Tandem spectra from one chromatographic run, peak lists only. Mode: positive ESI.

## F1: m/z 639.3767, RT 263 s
108.915  8
137.059  8
171.067  6
180.103  7
220.055  6
225.143  7
271.142  12
276.144  7
285.161  10
289.156  8
301.154  18
315.186  6
329.143  8
343.164  17
344.172  31
352.206  6
394.188  8
425.192  8
445.213  16
456.265  10
466.239  7
468.252  57
469.212  7
469.254  27
473.257  7
489.143  7
538.227  6
545.664  7
559.459  6
583.283  7
593.336  97
594.336  29
595.343  9
636.218  8
637.239  9
639.382  100

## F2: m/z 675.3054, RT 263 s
122.060  8
130.065  3
166.125  3
179.103  3
180.101  88
195.097  3
205.054  3
241.169  3
253.189  4
275.167  3
288.978  3
291.105  4
301.161  6
305.184  13
306.188  4
327.311  3
344.682  3
355.367  4
357.156  3
372.219  3
383.128  100
384.130  17
385.082  4
385.123  4
396.202  3
470.266  6
471.268  8
472.260  4
477.139  4
480.203  4
513.274  4
526.333  3
576.991  4
593.341  3
646.794  3
675.307  33

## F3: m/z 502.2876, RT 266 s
86.098  15
115.088  12
143.112  14
144.081  33
151.044  9
159.114  9
161.109  28
166.093  10
171.010  11
178.082  11
211.034  10
217.203  10
219.178  9
225.165  13
230.058  9
255.089  10
274.158  12
274.195  11
287.143  10
291.142  13
356.182  10
360.178  10
367.164  10
371.241  13
375.159  11
401.206  9
407.190  13
423.264  13
425.225  11
429.245  12
441.340  11
446.673  10
486.323  13
494.774  11
500.251  11
502.286  100

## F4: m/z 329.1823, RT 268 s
98.932  14
110.070  12
132.051  13
133.096  10
135.123  12
141.066  12
143.084  12
149.136  22
157.121  10
159.115  14
167.088  23
181.195  11
186.024  23
186.141  10
187.003  11
201.059  12
203.110  11
235.067  10
253.187  12
264.130  14
267.150  12
267.183  18
281.137  10
282.122  12
282.140  14
286.080  12
292.164  11
293.210  11
295.228  12
297.115  18
298.119  13
300.677  11
301.200  20
310.207  14
327.235  25
329.179  100

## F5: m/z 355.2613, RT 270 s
81.070  14
84.081  14
93.072  14
97.026  13
111.085  16
115.053  22
119.086  28
131.088  13
145.052  13
155.081  14
156.104  14
157.098  22
161.132  17
170.116  16
173.123  13
175.146  21
179.106  13
181.106  45
199.082  13
199.150  21
200.109  24
215.171  16
236.127  16
239.109  16
259.155  16
260.173  13
289.074  15
307.121  14
312.144  14
319.245  20
330.662  19
331.694  13
335.239  14
336.148  13
353.257  17
355.262  100

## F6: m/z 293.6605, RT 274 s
97.100  15
105.069  29
146.070  16
148.122  17
149.134  16
157.102  17
161.130  18
162.081  17
187.106  16
198.139  18
199.088  21
202.112  29
214.109  56
217.139  17
223.112  66
225.067  17
231.121  25
232.095  17
232.127  39
235.125  17
237.079  17
240.113  16
241.128  38
243.113  26
249.132  19
250.129  32
251.129  17
253.137  100
254.930  21
258.133  28
260.140  57
262.139  51
269.112  16
269.148  65
273.132  25
282.149  20

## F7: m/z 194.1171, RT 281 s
81.066  14
134.046  13
135.041  31
151.979  9
152.026  13
153.975  10
166.120  11
175.112  12
177.109  11
177.132  14
192.063  10
194.115  100

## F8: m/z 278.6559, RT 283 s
107.050  22
107.084  19
109.069  17
137.064  16
144.058  22
151.098  17
162.000  19
167.090  26
168.085  24
172.879  17
177.004  19
186.102  17
187.100  18
195.107  19
204.114  23
205.083  20
209.035  18
211.020  20
217.116  20
225.081  24
225.110  26
231.096  22
233.138  25
234.120  24
235.111  25
239.117  21
244.132  26
247.139  18
255.834  21
258.041  23
264.703  20
265.140  21
267.145  100
269.145  19

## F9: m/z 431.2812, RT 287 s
99.988  9
133.101  8
161.057  10
165.091  7
199.107  8
201.165  17
215.141  7
233.045  8
251.137  8
259.167  8
261.146  8
266.126  8
269.093  12
273.163  8
273.213  12
286.137  8
293.207  13
309.119  8
335.245  10
351.177  7
353.225  23
358.253  8
367.249  7
373.275  16
378.272  10
383.079  9
397.302  12
412.291  16
414.230  17
417.286  10
423.881  11
427.206  10
429.166  14
429.269  100
429.312  16
431.277  50

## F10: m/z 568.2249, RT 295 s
133.104  5
161.136  4
172.946  3
241.160  3
254.206  3
305.136  4
351.120  3
355.263  4
393.207  21
394.216  10
411.219  50
411.267  3
412.225  15
429.228  36
430.238  14
437.302  3
447.242  21
448.257  4
453.268  4
465.249  10
483.484  3
487.299  3
491.179  6
492.174  4
509.189  17
527.197  81
528.201  14
529.039  3
529.199  5
545.209  100
546.205  18
547.209  13
548.212  6
565.369  6
566.330  4
566.374  4

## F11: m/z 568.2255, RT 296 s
190.950  4
289.191  4
319.123  4
337.248  5
355.267  7
360.710  4
375.191  5
375.284  5
393.210  33
394.210  12
411.218  44
412.221  9
426.319  5
429.229  25
430.235  6
447.242  11
448.241  5
465.243  5
469.302  6
470.307  4
487.294  16
489.303  7
508.608  5
509.181  11
522.679  4
527.196  54
528.195  20
529.203  5
530.221  4
545.209  100
546.214  25
547.214  16
565.275  5
565.301  5
565.378  10
566.334  5

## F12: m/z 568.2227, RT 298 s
171.080  15
221.085  14
280.213  16
337.259  24
355.266  19
373.267  18
393.211  36
408.291  22
409.189  15
410.088  17
411.214  62
412.217  22
429.229  55
430.234  34
445.216  14
447.241  59
454.264  16
463.325  16
466.249  16
469.293  29
487.301  46
493.264  17
509.178  17
516.094  16
520.520  14
526.530  36
527.201  76
528.236  16
535.567  16
545.201  100
546.213  22
549.348  18
551.240  23
565.265  37
565.321  35
565.377  28

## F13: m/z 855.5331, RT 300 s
153.095  4
166.088  4
180.103  4
299.165  4
350.172  4
354.177  4
355.265  9
362.148  4
363.178  6
367.181  5
389.273  5
411.220  31
412.228  4
427.223  4
429.226  15
430.237  6
445.218  5
445.236  5
447.090  4
447.272  22
448.270  13
449.285  5
462.226  6
464.240  4
465.180  4
465.215  5
465.259  21
466.257  10
483.265  62
484.268  15
485.273  6
517.219  4
587.258  4
648.331  4
853.523  11
855.529  100

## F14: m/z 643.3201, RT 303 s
121.035  11
126.094  12
144.080  13
150.083  13
165.044  13
166.089  14
180.100  20
190.074  17
211.147  18
212.058  9
213.127  9
239.131  10
275.176  13
300.185  15
305.187  27
318.193  40
318.222  11
333.270  9
335.147  19
355.149  12
371.252  30
375.136  40
393.167  10
394.146  10
431.222  10
436.248  11
442.544  11
485.247  11
487.238  9
500.226  34
502.226  12
505.536  9
521.123  11
521.198  9
641.318  13
643.315  100

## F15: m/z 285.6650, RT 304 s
95.087  9
121.099  10
157.101  12
163.149  9
178.105  11
183.086  11
184.094  13
184.122  8
185.134  13
187.091  11
190.097  12
191.103  11
193.130  13
206.114  15
215.121  45
224.126  84
225.128  12
233.128  90
236.132  15
242.134  96
243.134  23
247.107  8
251.141  100
254.137  8
260.147  89
263.156  41
267.099  11
269.106  10
272.155  97
273.173  10
274.157  38
275.114  10
283.165  20
284.157  9

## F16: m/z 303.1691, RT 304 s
111.086  10
139.063  9
148.077  12
151.045  9
161.126  18
169.106  9
176.086  12
181.106  10
184.094  11
186.096  9
189.060  10
190.109  9
197.109  32
198.974  9
203.108  20
206.114  16
215.117  54
224.124  100
233.130  32
237.082  16
242.141  32
243.149  34
244.150  18
248.117  10
251.139  53
260.143  58
262.886  12
263.149  18
269.149  14
272.154  17
273.126  14
274.160  19
282.202  10
283.173  19
287.130  9
303.168  55

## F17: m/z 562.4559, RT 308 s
75.029  3
112.077  2
133.101  1
157.102  2
171.145  2
175.856  2
195.119  1
199.145  2
201.169  1
213.160  4
227.143  3
227.181  2
239.184  1
319.243  3
337.253  8
396.326  6
397.326  3
414.335  16
415.344  8
428.300  14
429.302  7
431.296  1
432.351  4
446.306  6
464.317  11
465.322  7
466.348  1
482.328  12
483.332  3
523.228  2
526.442  2
527.422  2
543.299  2
544.450  7
559.330  2
562.458  100

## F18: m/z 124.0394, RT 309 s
113.966  11
124.039  100

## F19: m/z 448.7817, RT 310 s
119.086  5
141.090  8
181.122  6
185.129  6
189.127  8
225.152  6
243.208  6
249.189  6
338.255  8
355.267  44
357.267  6
371.223  5
373.273  25
377.209  7
381.214  6
391.292  20
392.240  7
392.292  6
401.261  16
409.906  6
410.253  30
410.759  17
411.235  18
418.243  7
419.266  25
419.763  8
428.268  23
428.775  7
429.234  24
430.231  16
432.304  6
435.166  6
437.274  21
437.781  19
445.274  6
447.243  100

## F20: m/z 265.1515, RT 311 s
85.069  19
128.066  10
131.086  14
132.052  17
133.103  12
143.087  12
159.121  10
161.134  11
190.094  10
196.116  21
197.109  38
200.106  14
202.085  10
203.177  17
206.111  20
215.119  62
219.212  11
221.066  11
223.112  21
224.126  30
226.127  10
233.128  100
233.790  12
235.098  14
235.124  14
236.901  14
241.094  11
242.130  30
243.051  21
245.138  17
246.154  14
251.144  26
254.009  16
254.074  14
254.145  21

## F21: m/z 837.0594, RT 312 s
159.116  2
161.132  2
337.255  4
338.265  2
353.234  2
355.262  21
356.264  6
357.270  2
373.275  16
374.276  4
391.285  3
411.219  6
427.238  3
429.233  11
430.265  3
431.278  100
432.281  23
433.288  2
447.240  11
448.248  8
465.251  15
467.262  2
483.258  3
631.406  3
631.904  3
632.415  18
632.916  9
633.341  2
633.422  5
633.917  3
801.498  2
808.011  2
819.519  5
820.525  2
837.056  33

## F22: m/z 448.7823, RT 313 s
133.102  48
201.123  25
241.194  21
271.205  24
335.244  27
337.249  31
348.259  24
353.244  46
355.265  100
356.259  37
357.263  27
371.252  32
373.269  41
391.226  23
391.293  44
401.257  31
409.247  91
409.756  31
410.211  21
412.231  23
418.259  55
419.258  28
427.766  49
429.202  24
429.233  35
429.265  23
429.304  31
429.762  25
431.305  29
437.276  56
437.788  37
445.232  36
446.235  28
446.315  28
447.240  55
447.274  56

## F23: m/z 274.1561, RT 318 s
74.980  12
81.069  12
85.065  11
86.074  11
157.102  10
159.115  24
160.039  13
164.085  12
168.080  13
191.107  20
214.112  16
215.119  24
217.058  16
223.150  10
224.045  11
224.124  72
233.131  69
241.127  18
242.136  40
243.117  14
243.902  12
244.113  16
245.137  25
250.134  100
254.145  11
255.160  20
258.810  11
260.150  14
262.821  12
263.148  66
271.152  13
272.152  25
274.156  22

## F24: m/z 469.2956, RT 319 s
135.114  2
159.117  5
173.132  2
177.125  2
355.260  14
356.264  4
373.275  3
391.283  2
410.259  4
410.758  4
411.221  10
419.265  7
428.266  5
428.770  3
429.229  21
430.233  4
431.276  9
437.274  47
437.519  2
437.776  17
438.277  9
446.278  100
446.781  35
447.241  51
447.278  11
447.777  4
448.248  12
448.783  12
449.287  7
457.787  8
458.287  8
465.253  11
467.255  3

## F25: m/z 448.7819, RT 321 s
94.078  11
121.063  13
149.127  13
159.115  16
167.034  13
175.151  11
177.165  10
185.132  12
193.119  11
200.154  9
209.118  11
269.199  10
273.184  9
277.214  9
329.211  11
353.243  12
355.259  15
371.267  10
389.281  12
401.762  15
403.736  10
411.218  21
418.738  10
419.266  20
419.759  12
420.254  15
427.772  14
429.233  53
437.275  100
437.777  33
438.299  15
446.226  11
446.282  82
446.779  51
447.240  73
447.277  45

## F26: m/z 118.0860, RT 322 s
98.976  9
118.085  100

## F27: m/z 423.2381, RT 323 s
83.090  7
97.066  6
97.092  7
99.081  19
108.904  6
119.087  10
125.094  9
140.997  6
141.090  8
151.113  10
157.104  7
163.114  10
171.108  13
177.126  9
179.140  18
185.128  10
189.109  16
195.117  6
199.138  7
219.137  7
227.179  10
247.173  7
254.206  10
262.064  6
277.217  67
295.223  19
323.252  25
324.258  7
355.263  100
356.266  14
373.271  49
374.275  10
377.185  7
380.136  8
407.319  9
421.260  12

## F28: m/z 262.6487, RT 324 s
107.084  11
128.059  13
147.012  11
152.068  17
161.010  13
171.204  11
174.076  18
175.027  14
176.083  20
178.072  12
179.035  11
181.085  15
183.082  19
185.029  14
186.046  13
187.092  15
197.103  17
201.127  18
206.114  24
213.063  12
216.120  20
224.126  100
226.118  21
229.062  15
233.127  50
238.100  17
242.137  36
245.129  11
250.115  22
251.189  12
252.138  26
261.094  16
261.130  65

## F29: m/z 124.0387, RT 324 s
80.046  5
124.039  100

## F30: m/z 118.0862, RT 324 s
101.030  8
118.086  100

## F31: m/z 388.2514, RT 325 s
102.061  18
131.088  19
133.100  26
135.120  40
145.096  16
151.113  18
153.095  15
157.100  23
173.127  20
183.113  36
187.055  18
197.130  21
201.079  15
201.163  16
213.157  17
238.196  18
239.178  16
245.097  19
251.132  17
257.181  27
273.219  24
275.197  55
291.234  17
332.275  16
349.711  16
353.247  70
354.248  33
354.837  17
355.259  100
371.227  78
371.253  70
372.235  21
372.265  42
373.277  66
377.172  16
388.251  91

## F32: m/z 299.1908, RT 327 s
82.054  5
110.072  4
124.064  13
133.101  6
136.079  6
137.075  5
143.094  7
146.103  5
153.095  7
156.076  13
156.091  8
169.096  5
174.088  6
175.111  6
176.045  6
186.131  6
197.084  4
211.138  6
217.002  8
219.148  6
227.057  5
231.114  7
233.045  5
251.136  5
254.152  5
258.128  4
258.261  7
265.159  7
270.894  11
272.189  7
279.058  6
280.198  6
289.002  6
290.186  6
297.196  5
299.190  100

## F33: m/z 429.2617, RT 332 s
105.037  11
107.088  14
116.073  12
117.070  12
141.089  13
157.108  12
167.106  11
185.097  16
187.091  11
195.137  10
200.150  11
217.161  21
225.105  11
231.174  11
245.111  10
251.167  14
279.240  10
292.855  14
295.123  12
295.192  11
312.928  14
320.236  12
346.271  11
351.896  12
352.093  13
354.264  18
356.257  10
357.181  11
373.271  20
381.178  11
385.276  11
414.289  13
427.153  16
427.251  13
427.297  19
429.266  100

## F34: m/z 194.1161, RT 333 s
135.045  37
136.965  8
152.122  12
152.945  8
177.097  7
183.013  11
194.116  100

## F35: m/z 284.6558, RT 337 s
113.064  35
143.056  28
162.136  23
169.030  23
170.190  29
180.102  25
186.073  25
186.107  37
188.067  36
196.929  52
197.081  31
199.109  29
206.102  30
215.056  24
217.180  26
219.109  33
221.037  29
223.115  93
224.118  26
224.815  35
227.133  49
241.124  56
242.129  34
243.228  31
244.996  25
252.814  30
253.145  36
256.146  29
257.249  26
262.146  100
265.256  31
270.242  26
271.148  88
283.104  31

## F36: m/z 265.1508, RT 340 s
97.966  7
119.046  7
121.105  9
144.068  7
149.103  9
159.120  7
166.836  7
169.069  17
169.099  7
170.077  22
171.086  8
174.078  7
190.092  9
194.066  9
196.091  13
197.106  10
203.096  11
205.101  7
206.114  13
211.063  10
214.111  19
215.118  34
219.066  7
219.958  7
223.116  8
224.123  85
233.130  67
237.072  13
241.121  7
242.134  100
243.146  8
245.142  8
253.118  11
254.145  48
254.246  7
263.150  41

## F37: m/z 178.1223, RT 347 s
101.096  9
110.953  10
110.969  6
118.943  15
118.981  5
119.050  20
121.060  10
121.099  7
131.008  19
137.112  14
149.006  14
152.091  5
157.019  14
178.121  100

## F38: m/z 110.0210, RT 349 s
78.000  63
79.003  41
87.003  100
95.011  52
96.012  41
97.013  92
97.027  49
99.011  41
105.013  19

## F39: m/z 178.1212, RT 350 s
119.047  13
131.002  7
131.992  5
149.020  17
178.123  100

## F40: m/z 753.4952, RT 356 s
81.073  3
135.117  4
147.113  3
161.132  7
175.143  2
189.163  3
193.121  3
210.162  2
247.173  5
279.232  34
280.238  6
302.220  3
339.268  2
357.278  100
358.279  21
375.291  4

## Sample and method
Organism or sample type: Mus musculus
Mass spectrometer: maXis
Preparation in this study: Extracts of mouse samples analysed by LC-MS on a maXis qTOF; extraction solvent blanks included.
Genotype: wild type
Model: MUP-uPA
Data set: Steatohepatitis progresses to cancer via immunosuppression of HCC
